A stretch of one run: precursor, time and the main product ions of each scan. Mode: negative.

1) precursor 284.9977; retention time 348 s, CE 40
```
285.0012 [771]
264.9948 [716]
244.9875 [914]
224.9976 [275]
216.9893 [1000]
197.0048 [185]
181.0101 [237]
178.9921 [706]
176.9967 [188]
161.0031 [185]
154.9920 [207]
146.9868 [174]
140.9951 [163]
128.9951 [214]
```

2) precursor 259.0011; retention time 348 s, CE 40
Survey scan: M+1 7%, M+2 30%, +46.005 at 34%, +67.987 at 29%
```
259.0015 [1000]
238.9929 [762]
219.0094 [211]
218.9899 [632]
211.0002 [200]
199.0024 [298]
195.0047 [292]
192.9888 [342]
190.9946 [619]
178.9925 [234]
174.9981 [826]
170.9889 [175]
154.9918 [788]
142.9917 [176]
```

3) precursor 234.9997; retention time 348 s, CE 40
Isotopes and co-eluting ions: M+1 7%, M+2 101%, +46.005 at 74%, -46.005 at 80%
```
235.0014 [902]
217.9752 [78]
215.0129 [133]
214.9934 [1000]
206.9878 [192]
195.0073 [161]
194.9874 [828]
187.0001 [142]
167.0114 [78]
166.9921 [625]
140.9947 [87]
128.9948 [378]
116.9947 [209]
92.9947 [127]
```

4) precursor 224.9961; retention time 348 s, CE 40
```
208.9758 [227]
207.1023 [68]
204.9893 [1000]
185.0039 [87]
184.9865 [72]
176.9963 [170]
164.9976 [74]
156.9898 [139]
154.9917 [63]
130.9915 [152]
128.9947 [95]
111.0051 [160]
92.9946 [72]
68.9945 [76]
```

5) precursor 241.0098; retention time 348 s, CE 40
```
241.0132 [454]
221.0059 [412]
220.9866 [1000]
200.9972 [370]
192.9921 [218]
180.9924 [185]
173.0037 [242]
157.0074 [114]
154.9918 [998]
152.9951 [153]
137.0012 [105]
116.9946 [100]
104.9948 [134]
92.9946 [106]
```

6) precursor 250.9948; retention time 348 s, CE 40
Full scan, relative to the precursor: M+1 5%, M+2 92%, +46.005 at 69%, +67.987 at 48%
```
250.9979 [1000]
231.0091 [562]
230.9907 [524]
211.0018 [590]
210.9835 [306]
207.1015 [128]
202.9928 [445]
190.9925 [730]
183.0079 [150]
182.9894 [488]
166.9944 [130]
154.9940 [131]
140.9949 [191]
116.9946 [386]
```

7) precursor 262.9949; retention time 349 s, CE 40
```
262.9978 [1000]
243.0154 [295]
242.9912 [652]
223.0025 [440]
222.9842 [501]
219.1386 [224]
214.9927 [289]
204.1151 [287]
202.9949 [443]
194.9872 [684]
178.9943 [233]
166.9940 [321]
156.9898 [211]
128.9947 [384]
```

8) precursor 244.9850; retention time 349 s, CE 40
```
244.9863 [453]
224.9961 [551]
216.9892 [357]
205.0088 [157]
204.9894 [1000]
197.0048 [99]
194.9875 [74]
185.0041 [125]
184.9866 [102]
180.9889 [716]
178.9920 [315]
176.9964 [233]
156.9917 [138]
128.9949 [170]
```

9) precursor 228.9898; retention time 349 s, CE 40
```
228.9930 [1000]
209.0219 [51]
209.0058 [379]
208.9859 [128]
188.9965 [404]
185.1174 [85]
181.0101 [129]
180.9918 [194]
178.9919 [61]
168.9923 [95]
161.0011 [246]
142.9916 [365]
140.9948 [191]
92.9946 [463]
```

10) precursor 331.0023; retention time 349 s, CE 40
```
331.0030 [1000]
310.9976 [397]
290.9936 [475]
263.1280 [394]
262.9934 [256]
250.9954 [272]
246.9982 [353]
226.9958 [449]
216.9892 [238]
215.1561 [585]
206.9892 [399]
202.9927 [309]
193.0502 [240]
178.9940 [597]
```

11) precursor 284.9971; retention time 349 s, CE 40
```
284.9991 [669]
264.9947 [792]
256.9837 [168]
244.9874 [945]
224.9972 [220]
216.9892 [1000]
197.0044 [198]
181.0099 [207]
178.9920 [681]
176.9977 [203]
161.0014 [209]
140.9950 [175]
136.9848 [186]
128.9951 [231]
```

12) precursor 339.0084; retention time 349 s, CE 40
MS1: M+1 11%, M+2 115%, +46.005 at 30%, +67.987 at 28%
```
339.0096 [1000]
319.0051 [316]
298.9939 [288]
278.9930 [306]
271.0498 [792]
250.9937 [278]
243.0548 [378]
215.0841 [357]
214.9958 [445]
194.9891 [427]
186.9991 [269]
166.9923 [384]
128.9957 [280]
120.9896 [289]
```

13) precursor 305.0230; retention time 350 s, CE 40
```
305.0251 [78]
264.9942 [93]
244.9870 [82]
237.1130 [336]
220.9836 [109]
216.9918 [94]
201.0142 [65]
192.9891 [43]
181.0077 [90]
178.9921 [66]
161.0015 [76]
154.9918 [114]
149.0962 [1000]
140.9949 [46]
```

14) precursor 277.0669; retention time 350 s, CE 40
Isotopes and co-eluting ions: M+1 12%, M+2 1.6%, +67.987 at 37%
```
277.0698 [68]
256.9873 [51]
236.9974 [42]
228.9887 [50]
216.9898 [69]
212.9956 [38]
209.0791 [1000]
209.0482 [26]
209.0043 [24]
192.9889 [247]
188.9970 [31]
181.0839 [73]
141.0912 [108]
140.9949 [25]
```

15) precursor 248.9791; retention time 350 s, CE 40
```
248.9821 [1000]
229.0110 [119]
228.9887 [586]
220.9835 [161]
209.0043 [119]
200.9969 [86]
188.9966 [145]
182.9868 [293]
178.9922 [116]
164.9960 [90]
161.0031 [95]
154.9916 [259]
116.9946 [344]
112.9845 [747]
```

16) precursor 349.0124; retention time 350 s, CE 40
```
329.0008 [679]
308.9929 [554]
300.9938 [512]
288.9954 [794]
268.9887 [551]
264.9928 [483]
244.9862 [588]
240.9886 [843]
224.9955 [770]
216.9890 [1000]
204.9928 [846]
178.9920 [952]
176.9962 [642]
128.9953 [657]
```

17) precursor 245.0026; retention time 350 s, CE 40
```
224.9960 [604]
216.9892 [342]
205.0094 [180]
204.9894 [1000]
197.0025 [110]
194.9869 [64]
185.0042 [133]
184.9868 [98]
180.9890 [367]
178.9921 [308]
176.9964 [223]
156.9900 [141]
154.9918 [82]
128.9949 [151]
```

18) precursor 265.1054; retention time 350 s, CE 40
```
247.0953 [299]
244.9872 [859]
224.9970 [298]
221.1149 [129]
216.9890 [1000]
215.2090 [174]
205.0842 [920]
204.9932 [242]
197.0046 [169]
178.9920 [548]
176.9981 [235]
128.9947 [206]
116.9946 [171]
96.9590 [365]
```

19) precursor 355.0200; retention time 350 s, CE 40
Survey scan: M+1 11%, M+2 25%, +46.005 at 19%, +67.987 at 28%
```
335.0174 [216]
315.0112 [151]
315.0002 [156]
295.0068 [185]
274.9945 [220]
271.0205 [186]
266.9910 [171]
251.0126 [554]
243.0325 [155]
231.0054 [818]
210.9985 [1000]
204.9891 [206]
190.9920 [988]
140.9948 [178]
```

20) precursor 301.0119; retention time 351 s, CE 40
```
280.9889 [742]
261.0044 [440]
252.9932 [378]
240.9890 [664]
232.9826 [625]
217.0116 [357]
216.9908 [413]
212.9966 [369]
197.0027 [1000]
194.9871 [565]
176.9964 [596]
166.9918 [575]
128.9950 [437]
116.9945 [460]
```

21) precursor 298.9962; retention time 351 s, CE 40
```
298.9986 [1000]
278.9913 [474]
259.0036 [344]
250.9921 [190]
238.9934 [527]
230.9897 [222]
218.9869 [426]
214.9954 [271]
211.0014 [256]
202.9929 [206]
194.9887 [254]
190.9930 [378]
166.9921 [256]
116.9947 [268]
```

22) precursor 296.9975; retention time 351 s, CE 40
```
296.9996 [952]
276.9949 [650]
256.9879 [1000]
248.9980 [308]
237.0008 [314]
228.9887 [767]
216.9910 [291]
209.0029 [273]
190.9921 [313]
188.9985 [248]
180.9918 [165]
173.0034 [167]
140.9945 [231]
116.9946 [236]
```

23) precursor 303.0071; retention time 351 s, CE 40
```
283.0117 [305]
282.9862 [786]
262.9927 [754]
242.9913 [558]
235.0029 [324]
223.0040 [306]
219.0070 [389]
216.9892 [1000]
214.9927 [619]
199.0011 [658]
194.9894 [395]
178.9944 [746]
166.9942 [380]
92.9945 [324]
```

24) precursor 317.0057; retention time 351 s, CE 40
```
296.9978 [159]
276.9951 [163]
256.9880 [208]
232.9823 [68]
228.9885 [148]
213.0181 [71]
193.0103 [80]
190.9944 [85]
180.9743 [104]
173.0035 [71]
164.9960 [87]
140.9950 [68]
116.9947 [96]
112.9844 [1000]
```

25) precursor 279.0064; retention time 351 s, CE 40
```
259.0018 [812]
238.9938 [1000]
231.0103 [217]
219.0085 [164]
218.9869 [781]
215.1837 [336]
211.0000 [359]
202.9930 [160]
199.0005 [162]
192.9895 [154]
190.9925 [794]
116.9947 [246]
96.9589 [289]
94.9938 [271]
```

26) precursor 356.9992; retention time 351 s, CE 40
```
336.9987 [1000]
316.9923 [595]
301.0096 [486]
288.9952 [486]
276.9965 [432]
268.9884 [824]
252.9940 [524]
240.9885 [778]
232.9865 [785]
204.9898 [703]
202.9933 [597]
130.0876 [456]
128.9958 [596]
92.9953 [428]
```

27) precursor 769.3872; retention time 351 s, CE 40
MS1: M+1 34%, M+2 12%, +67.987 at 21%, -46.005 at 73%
```
581.5328 [395]
301.0033 [1000]
300.9475 [364]
197.9789 [302]
81.0150 [362]
```

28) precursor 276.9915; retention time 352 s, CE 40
```
276.9938 [87]
256.9880 [76]
236.9967 [57]
228.9885 [63]
216.9897 [94]
212.9953 [48]
209.0791 [1000]
209.0576 [43]
209.0056 [37]
192.9889 [277]
188.9964 [42]
181.0840 [63]
141.0911 [98]
140.9948 [39]
```

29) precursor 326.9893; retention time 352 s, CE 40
```
306.9886 [379]
300.9904 [241]
286.9991 [328]
266.9921 [460]
259.0017 [205]
246.9854 [197]
242.9859 [1000]
240.9887 [233]
238.9925 [273]
218.9895 [370]
190.9923 [352]
190.9276 [250]
146.9376 [201]
102.9476 [283]
```

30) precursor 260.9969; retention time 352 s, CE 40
```
260.9981 [910]
241.0132 [444]
240.9931 [943]
232.9828 [293]
221.0061 [622]
220.9866 [867]
217.0482 [228]
200.9968 [470]
194.9896 [230]
192.9922 [278]
173.0037 [248]
154.9917 [1000]
146.9866 [577]
104.9946 [293]
```

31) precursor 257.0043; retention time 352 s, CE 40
```
257.0079 [843]
236.9968 [607]
228.9883 [171]
216.9894 [1000]
214.7706 [163]
209.0054 [179]
192.9912 [209]
190.9923 [164]
188.9969 [272]
170.9864 [168]
159.0807 [158]
152.9957 [144]
140.9947 [240]
92.9947 [132]
```

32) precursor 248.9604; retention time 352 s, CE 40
```
229.0094 [84]
228.9890 [957]
220.9834 [107]
209.0028 [135]
200.9969 [91]
188.9967 [160]
182.9870 [232]
178.9923 [161]
164.9962 [113]
161.0012 [83]
154.9918 [171]
140.9949 [80]
116.9946 [282]
112.9845 [1000]
```

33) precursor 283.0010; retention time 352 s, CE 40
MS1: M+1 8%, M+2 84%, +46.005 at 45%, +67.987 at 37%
```
283.0045 [1000]
262.9989 [512]
242.9910 [751]
223.0043 [249]
222.9846 [218]
216.9891 [399]
214.9960 [417]
214.9746 [176]
202.9925 [247]
194.9874 [473]
179.0141 [183]
178.9946 [214]
166.9922 [288]
128.9948 [247]
```

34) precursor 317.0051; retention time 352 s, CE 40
```
296.9969 [159]
276.9953 [151]
256.9881 [206]
232.9862 [54]
228.9887 [151]
212.9996 [60]
193.0089 [64]
190.9927 [74]
180.9746 [108]
173.0036 [78]
164.9959 [57]
140.9950 [52]
116.9946 [74]
112.9845 [1000]
```

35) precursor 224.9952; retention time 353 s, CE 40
```
224.9967 [570]
208.9755 [66]
207.1021 [146]
204.9893 [1000]
185.0023 [81]
184.9848 [54]
181.1228 [60]
176.9962 [120]
164.9964 [65]
156.9898 [87]
154.9918 [94]
130.9915 [48]
128.9947 [53]
68.9956 [55]
```

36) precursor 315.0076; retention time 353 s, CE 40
```
315.0120 [1000]
294.9860 [245]
274.9987 [407]
266.9849 [406]
254.9918 [362]
234.9847 [247]
228.9886 [299]
226.9924 [282]
211.0211 [192]
206.9894 [301]
191.0144 [276]
190.9940 [226]
178.9924 [305]
171.0076 [259]
```

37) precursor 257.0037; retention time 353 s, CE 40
```
257.0076 [699]
236.9967 [558]
228.9890 [220]
216.9894 [1000]
209.0050 [145]
197.0031 [114]
190.9924 [144]
188.9970 [227]
170.9871 [115]
168.9915 [112]
159.0808 [156]
152.9960 [120]
142.9919 [119]
140.9949 [227]
```

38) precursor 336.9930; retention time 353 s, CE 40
```
316.9949 [312]
276.9946 [330]
268.9883 [351]
256.9880 [323]
252.9941 [526]
240.9892 [295]
232.9835 [1000]
228.9928 [285]
213.0146 [604]
204.9890 [528]
193.0078 [671]
173.0014 [524]
166.9922 [393]
116.9947 [359]
```

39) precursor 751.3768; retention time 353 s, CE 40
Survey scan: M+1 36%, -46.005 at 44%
```
556.7240 [550]
447.8506 [565]
300.9902 [1000]
231.8898 [436]
210.9963 [466]
77.0053 [493]
59.0130 [817]
57.0337 [395]
```

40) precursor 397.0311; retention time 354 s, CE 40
```
377.0203 [238]
336.9958 [250]
288.9956 [255]
273.0193 [291]
268.9894 [274]
253.0127 [506]
233.0030 [691]
216.9913 [242]
214.7565 [1000]
212.9992 [528]
205.0107 [290]
185.0024 [367]
178.9946 [276]
128.9967 [230]
```

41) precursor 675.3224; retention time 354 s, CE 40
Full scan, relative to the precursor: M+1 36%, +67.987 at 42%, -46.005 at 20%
```
563.3549 [801]
467.4302 [658]
301.0080 [904]
300.9686 [720]
300.7968 [555]
183.0779 [564]
59.0128 [1000]
```

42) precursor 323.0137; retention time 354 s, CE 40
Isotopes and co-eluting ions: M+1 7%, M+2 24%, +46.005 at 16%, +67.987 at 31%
```
323.0139 [571]
303.0110 [281]
283.0084 [283]
282.9867 [192]
262.9936 [359]
254.9912 [150]
242.9914 [262]
239.0132 [361]
235.0013 [153]
219.0050 [870]
216.9889 [358]
214.9925 [248]
198.9983 [960]
178.9919 [1000]
```

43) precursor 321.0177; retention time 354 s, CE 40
```
300.9966 [741]
281.0157 [397]
280.9885 [634]
260.9998 [645]
252.9930 [756]
240.9892 [1000]
236.9951 [574]
216.9917 [863]
216.9063 [430]
212.9970 [408]
197.0029 [545]
176.9980 [534]
128.9951 [374]
92.9947 [537]
```

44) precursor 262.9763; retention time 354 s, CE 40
```
243.0119 [410]
242.9910 [1000]
223.0024 [804]
222.9833 [322]
219.0997 [160]
218.9860 [812]
214.9959 [308]
202.9927 [652]
194.9873 [723]
178.9944 [246]
166.9920 [332]
156.9899 [223]
128.9949 [365]
116.9962 [131]
```

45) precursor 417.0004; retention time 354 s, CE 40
```
417.0019 [1000]
300.9870 [339]
255.0701 [442]
252.9931 [328]
248.9988 [306]
233.0060 [245]
228.9928 [402]
216.9924 [367]
212.9989 [209]
205.0110 [217]
185.0044 [224]
178.9949 [368]
112.9855 [213]
59.0132 [346]
```

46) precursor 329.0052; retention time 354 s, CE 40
```
308.9984 [564]
288.9957 [808]
268.9885 [955]
248.9978 [387]
240.9888 [1000]
228.9935 [204]
224.9999 [216]
221.0032 [240]
202.9924 [229]
200.9988 [252]
185.0042 [210]
176.9981 [208]
156.9918 [185]
128.9967 [189]
```

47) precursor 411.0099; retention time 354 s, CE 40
```
411.0119 [549]
371.0070 [171]
365.1952 [416]
351.0062 [164]
343.2131 [1000]
286.9987 [173]
266.9938 [207]
259.0039 [149]
238.9959 [161]
227.0154 [143]
218.9867 [240]
202.9945 [151]
193.0842 [251]
190.9937 [175]
```

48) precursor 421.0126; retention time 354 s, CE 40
```
421.0092 [550]
401.0166 [201]
380.9969 [111]
375.2750 [1000]
301.0087 [278]
300.9672 [138]
297.0009 [204]
276.9942 [162]
264.9936 [112]
256.9867 [156]
228.9925 [213]
216.9918 [146]
211.0017 [98]
190.9947 [135]
```

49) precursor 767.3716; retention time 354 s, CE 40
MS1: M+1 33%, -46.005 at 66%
```
737.6578 [120]
543.7487 [111]
465.6534 [95]
436.8358 [115]
301.0106 [181]
300.9712 [223]
287.3238 [96]
276.3071 [92]
273.3115 [100]
216.0060 [1000]
208.1239 [103]
147.0104 [94]
60.9662 [91]
```

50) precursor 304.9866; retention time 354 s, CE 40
```
284.9975 [422]
264.9939 [979]
244.9872 [806]
224.9977 [359]
220.9835 [501]
216.9890 [1000]
201.0167 [410]
192.9911 [333]
181.0079 [496]
178.9921 [702]
174.9554 [357]
161.0011 [434]
154.9918 [785]
149.0963 [883]
```

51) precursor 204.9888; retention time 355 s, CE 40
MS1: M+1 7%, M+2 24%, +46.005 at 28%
```
204.9892 [1000]
185.0044 [112]
184.9861 [24]
176.9983 [17]
164.9960 [170]
156.9917 [34]
154.9918 [76]
144.9897 [36]
137.0014 [29]
135.0052 [13]
128.9947 [19]
116.9947 [115]
92.9946 [19]
68.9946 [84]
```

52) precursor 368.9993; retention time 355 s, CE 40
```
368.9986 [618]
348.9977 [313]
328.9932 [238]
284.9967 [312]
264.9899 [980]
245.0233 [238]
244.9839 [947]
225.0155 [369]
216.9893 [1000]
215.2525 [237]
215.2259 [261]
205.0081 [603]
185.0016 [294]
178.9920 [696]
```

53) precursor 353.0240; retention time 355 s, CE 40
```
332.9936 [551]
312.9965 [635]
266.9848 [426]
264.9948 [614]
248.9948 [770]
229.0123 [452]
228.9920 [1000]
209.0034 [612]
188.9963 [593]
178.9942 [526]
161.0017 [463]
155.0118 [523]
152.9952 [433]
111.0050 [532]
```

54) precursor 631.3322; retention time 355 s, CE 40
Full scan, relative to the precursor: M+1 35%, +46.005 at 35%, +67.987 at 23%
```
612.8473 [208]
610.8872 [185]
563.3488 [441]
525.0411 [204]
521.3391 [389]
503.3242 [847]
463.9462 [229]
300.9818 [884]
268.7567 [170]
241.2141 [161]
127.0013 [427]
113.0247 [269]
59.0127 [1000]
```

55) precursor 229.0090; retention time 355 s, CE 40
```
229.0125 [926]
209.0056 [521]
208.9865 [704]
188.9966 [513]
185.1178 [126]
181.0101 [200]
180.9915 [285]
178.9921 [199]
168.9922 [126]
161.0009 [286]
142.9916 [546]
140.9948 [257]
116.9947 [79]
92.9946 [1000]
```

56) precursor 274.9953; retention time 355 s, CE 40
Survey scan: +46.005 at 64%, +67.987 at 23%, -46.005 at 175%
```
274.9990 [1000]
254.9906 [859]
235.0038 [332]
234.9837 [162]
226.9930 [258]
214.9956 [373]
206.9897 [393]
178.9921 [270]
161.0964 [698]
142.9919 [196]
140.9952 [285]
120.9897 [256]
92.9946 [198]
68.9945 [158]
```

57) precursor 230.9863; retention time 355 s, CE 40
```
230.9896 [1000]
211.0016 [487]
210.9830 [134]
202.9952 [48]
190.9922 [619]
183.0077 [50]
182.9895 [203]
171.0078 [45]
154.9922 [45]
144.9897 [36]
140.9948 [164]
130.9917 [45]
116.9947 [182]
68.9946 [115]
```

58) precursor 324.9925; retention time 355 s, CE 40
```
304.9919 [932]
300.9764 [415]
284.9845 [608]
264.9943 [877]
256.9879 [1000]
240.9930 [450]
228.9881 [726]
216.9926 [504]
192.9913 [502]
190.9928 [817]
170.9872 [898]
154.9915 [523]
146.9865 [421]
128.9958 [758]
```

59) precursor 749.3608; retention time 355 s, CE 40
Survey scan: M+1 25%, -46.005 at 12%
```
740.4232 [128]
307.8221 [113]
306.2210 [122]
300.9955 [378]
216.7562 [1000]
59.0131 [174]
```

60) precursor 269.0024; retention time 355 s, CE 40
```
248.9984 [818]
240.9890 [178]
228.9889 [1000]
225.1492 [272]
220.9864 [104]
209.0050 [146]
200.9964 [159]
188.9966 [138]
182.9872 [215]
180.9900 [144]
178.9919 [163]
154.9918 [161]
140.9947 [85]
116.9947 [218]
```

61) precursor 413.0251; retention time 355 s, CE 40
```
392.9998 [464]
373.0030 [319]
268.9884 [365]
249.0013 [408]
240.9881 [691]
221.0056 [341]
213.8128 [1000]
213.7863 [631]
209.0799 [548]
205.0105 [375]
200.9992 [406]
193.0525 [376]
163.0416 [362]
134.0376 [407]
```

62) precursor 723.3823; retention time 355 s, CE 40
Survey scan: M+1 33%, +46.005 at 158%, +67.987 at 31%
```
519.3203 [872]
431.4879 [446]
374.8495 [400]
301.0251 [563]
300.9738 [960]
109.0496 [374]
101.0238 [601]
99.0446 [490]
90.9693 [313]
59.0131 [1000]
57.0337 [545]
```

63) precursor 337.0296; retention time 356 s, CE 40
```
316.9936 [437]
296.9997 [334]
276.9948 [382]
256.9881 [511]
252.9940 [515]
240.9885 [335]
232.9835 [1000]
228.9884 [392]
213.0150 [523]
204.9889 [596]
193.0074 [620]
173.0013 [527]
166.9919 [410]
116.9947 [401]
```

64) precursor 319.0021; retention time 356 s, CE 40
```
298.9945 [701]
278.9915 [813]
259.0040 [317]
250.9921 [386]
238.9919 [364]
235.0000 [395]
232.9833 [477]
214.9932 [1000]
204.9892 [301]
202.9948 [350]
194.9871 [605]
186.9986 [280]
166.9920 [600]
116.9947 [396]
```

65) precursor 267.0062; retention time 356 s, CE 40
```
247.0016 [967]
238.9937 [211]
226.9936 [962]
223.1333 [184]
218.9896 [304]
216.9891 [697]
207.0081 [190]
206.9895 [868]
199.0010 [405]
190.9925 [221]
178.9922 [1000]
140.9948 [374]
128.9951 [215]
116.9949 [260]
```

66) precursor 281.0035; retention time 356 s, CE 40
```
281.0065 [829]
260.9999 [550]
240.9890 [1000]
232.9868 [217]
221.0042 [153]
216.9915 [119]
212.9963 [141]
204.9894 [160]
200.9969 [134]
197.0028 [109]
194.9870 [162]
166.9918 [163]
128.9946 [127]
116.9947 [166]
```

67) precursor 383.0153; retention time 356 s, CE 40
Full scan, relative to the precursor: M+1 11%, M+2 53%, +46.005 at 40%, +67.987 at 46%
```
362.9990 [260]
342.9948 [205]
322.9954 [264]
299.0152 [275]
279.0084 [525]
274.9984 [177]
259.0004 [785]
256.9885 [195]
238.9934 [1000]
231.0074 [226]
218.9872 [722]
214.9456 [586]
210.9989 [397]
190.9926 [700]
```

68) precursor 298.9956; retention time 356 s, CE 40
```
278.9910 [40]
259.0038 [30]
238.9969 [61]
218.9875 [55]
215.1493 [96]
190.9949 [38]
168.9915 [34]
98.9547 [480]
82.9598 [63]
79.9562 [1000]
```

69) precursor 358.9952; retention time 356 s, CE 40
```
338.9960 [361]
318.9891 [332]
298.9992 [258]
290.9911 [269]
278.9919 [217]
274.9922 [314]
254.9859 [1000]
250.9924 [231]
230.9900 [139]
215.7878 [259]
215.0152 [135]
202.9936 [184]
187.0006 [114]
92.9947 [157]
```

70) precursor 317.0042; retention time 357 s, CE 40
```
296.9969 [138]
276.9947 [179]
268.9886 [46]
256.9877 [216]
248.9952 [45]
240.9893 [51]
228.9883 [148]
216.2097 [59]
190.9922 [79]
180.9742 [117]
173.0010 [50]
168.9927 [45]
116.9946 [56]
112.9844 [1000]
```

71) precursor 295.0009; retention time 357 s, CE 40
```
295.0048 [1000]
274.9986 [819]
266.9853 [415]
255.0181 [279]
254.9910 [1000]
235.0059 [412]
234.9841 [363]
230.9857 [909]
228.9890 [392]
226.9926 [591]
214.9953 [439]
206.9895 [630]
178.9940 [614]
140.9949 [431]
```

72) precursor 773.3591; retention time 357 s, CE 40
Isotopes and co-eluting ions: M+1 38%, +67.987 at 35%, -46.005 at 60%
```
629.6665 [294]
509.3306 [333]
301.0382 [408]
300.9742 [1000]
104.0732 [282]
```

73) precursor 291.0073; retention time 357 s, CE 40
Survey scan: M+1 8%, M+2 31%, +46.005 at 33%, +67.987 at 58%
```
271.0070 [573]
270.9834 [257]
250.9936 [810]
231.0120 [192]
230.9907 [496]
223.0006 [411]
207.0051 [629]
204.9891 [663]
202.9924 [634]
186.9983 [1000]
166.9920 [631]
161.0966 [207]
154.9939 [210]
116.9946 [287]
```

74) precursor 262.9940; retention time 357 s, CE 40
```
262.9970 [896]
243.0160 [336]
242.9901 [1000]
223.0016 [683]
222.9829 [275]
218.9857 [244]
216.9991 [103]
214.9928 [274]
202.9924 [631]
194.9873 [514]
178.9939 [156]
166.9919 [269]
156.9898 [198]
128.9948 [258]
```

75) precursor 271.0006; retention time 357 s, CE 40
```
251.0238 [226]
250.9968 [741]
231.0090 [371]
230.9899 [486]
222.9998 [450]
216.0822 [249]
211.0017 [485]
204.9890 [1000]
202.9926 [716]
190.9928 [370]
187.0004 [337]
166.9938 [280]
154.9937 [250]
116.9947 [303]
```

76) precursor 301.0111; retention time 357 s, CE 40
```
281.0092 [471]
280.9918 [377]
261.0014 [573]
252.9889 [410]
240.9889 [1000]
232.9829 [629]
216.9917 [273]
204.9894 [290]
197.0026 [381]
194.9871 [257]
170.9867 [235]
166.9918 [267]
116.9946 [293]
81.9521 [279]
```

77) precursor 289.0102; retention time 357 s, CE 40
```
269.0121 [351]
268.9870 [342]
248.9971 [806]
240.9888 [599]
228.9891 [1000]
221.0794 [407]
221.0043 [146]
204.9914 [280]
202.9927 [142]
200.9962 [287]
180.9923 [161]
178.9922 [161]
154.9919 [177]
116.9949 [171]
```

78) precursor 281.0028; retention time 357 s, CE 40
```
281.0067 [775]
261.0002 [492]
240.9888 [1000]
232.9868 [211]
221.0046 [152]
212.9964 [112]
204.9890 [132]
200.9967 [124]
197.0029 [139]
194.9870 [160]
166.9917 [145]
151.1120 [149]
128.9948 [113]
116.9947 [150]
```

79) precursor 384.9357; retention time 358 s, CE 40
```
364.9963 [98]
324.9967 [110]
304.9909 [67]
300.9971 [80]
276.9952 [80]
260.9980 [68]
248.9603 [138]
240.9875 [164]
221.0022 [76]
216.9891 [80]
200.9970 [80]
180.9744 [118]
116.9946 [74]
112.9846 [1000]
```

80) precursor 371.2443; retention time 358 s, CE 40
```
371.2462 [1000]
350.9941 [178]
330.9879 [141]
327.2533 [183]
310.9947 [135]
290.9911 [114]
266.9884 [141]
246.9999 [169]
226.9926 [156]
216.9891 [153]
206.9880 [116]
178.9929 [180]
152.9956 [115]
128.9956 [101]
```

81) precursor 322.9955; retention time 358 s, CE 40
```
303.0109 [347]
302.9978 [305]
283.0089 [404]
282.9842 [231]
262.9932 [537]
242.9906 [343]
239.0137 [371]
235.0008 [233]
219.0051 [912]
216.9887 [521]
214.9948 [349]
198.9984 [820]
178.9920 [1000]
154.9919 [203]
```

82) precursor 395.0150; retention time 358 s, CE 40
```
395.0129 [1000]
375.0014 [352]
355.0014 [274]
334.9896 [229]
314.9947 [230]
270.9983 [315]
250.9927 [471]
222.9998 [356]
216.7756 [247]
216.7491 [260]
202.9950 [320]
190.9281 [697]
146.9375 [666]
102.9478 [634]
```

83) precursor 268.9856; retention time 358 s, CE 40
```
268.9881 [234]
248.9980 [776]
240.9891 [166]
228.9889 [1000]
225.1496 [92]
209.0034 [147]
204.9895 [106]
200.9966 [138]
188.9967 [148]
182.9869 [179]
178.9923 [130]
154.9918 [146]
132.9895 [91]
116.9948 [197]
```

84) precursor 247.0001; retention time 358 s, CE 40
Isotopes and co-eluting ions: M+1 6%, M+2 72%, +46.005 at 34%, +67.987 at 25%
```
247.0002 [1000]
226.9932 [525]
207.0083 [81]
206.9872 [412]
198.9987 [277]
187.0026 [50]
178.9921 [551]
176.9970 [155]
140.9947 [200]
130.9917 [62]
128.9947 [70]
113.0008 [49]
112.9846 [57]
92.9946 [76]
```

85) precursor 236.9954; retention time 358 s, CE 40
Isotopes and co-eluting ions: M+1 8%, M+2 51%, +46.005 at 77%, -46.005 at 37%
```
236.9965 [828]
216.9891 [1000]
216.9670 [39]
216.9566 [33]
197.0052 [107]
188.9968 [54]
176.9983 [76]
170.9868 [116]
166.9942 [56]
149.0964 [104]
142.9917 [53]
140.9948 [31]
128.9949 [33]
92.9947 [32]
```

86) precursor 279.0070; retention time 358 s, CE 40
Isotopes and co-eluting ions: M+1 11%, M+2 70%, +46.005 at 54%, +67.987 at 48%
```
259.0014 [814]
238.9932 [1000]
231.0104 [214]
218.9869 [759]
211.0000 [313]
209.0037 [244]
190.9923 [738]
182.9890 [177]
145.0073 [315]
132.9895 [229]
130.9915 [196]
116.9946 [212]
112.9844 [448]
68.9946 [393]
```

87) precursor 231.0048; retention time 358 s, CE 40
```
231.0086 [957]
214.0754 [122]
211.0015 [874]
210.9828 [219]
202.9929 [85]
201.1491 [193]
190.9922 [1000]
183.0075 [89]
182.9893 [318]
171.0077 [79]
154.9937 [96]
140.9948 [336]
116.9946 [312]
68.9946 [163]
```

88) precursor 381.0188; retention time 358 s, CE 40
```
361.0067 [758]
340.9944 [996]
320.9930 [654]
300.9996 [1000]
297.0018 [497]
276.9939 [770]
264.9937 [493]
256.9872 [729]
252.9879 [834]
228.9916 [807]
216.9929 [546]
190.9946 [508]
188.9985 [514]
178.9940 [498]
```

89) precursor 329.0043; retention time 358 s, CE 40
```
329.0004 [1000]
308.9965 [531]
288.9955 [703]
268.9883 [675]
260.9977 [216]
248.9968 [241]
242.9907 [146]
240.9887 [898]
221.0032 [184]
217.0495 [249]
216.9884 [149]
214.0515 [499]
202.9925 [262]
200.9986 [142]
```

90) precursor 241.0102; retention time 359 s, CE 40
```
241.0127 [1000]
221.0057 [740]
220.9860 [927]
200.9967 [511]
192.9912 [393]
180.9925 [304]
173.0032 [267]
154.9914 [854]
152.9951 [307]
132.9895 [355]
116.9944 [135]
111.0048 [128]
104.9945 [157]
92.9945 [149]
```

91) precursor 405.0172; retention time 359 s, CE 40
```
405.0133 [460]
385.0036 [161]
365.0010 [176]
345.2342 [83]
344.9966 [146]
324.9975 [156]
321.0182 [70]
301.0115 [277]
281.0027 [502]
260.9960 [650]
254.9898 [68]
240.9894 [1000]
211.0015 [67]
190.9949 [94]
```

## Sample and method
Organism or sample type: Triticum aestivum
Instrument: Thermo Q Exactive HF-X Orbitrap
Strain: Zhoumai 22
Method: negative polarity, C18
Material: grain
Extract: 80% methanol
Sample: cultivar: ZM22; sample source: wheat grains
Dataset: Comparative untargeted metabolomics analysis the wheat grains in cultivars zhengmai 7698 and zhoumai 22
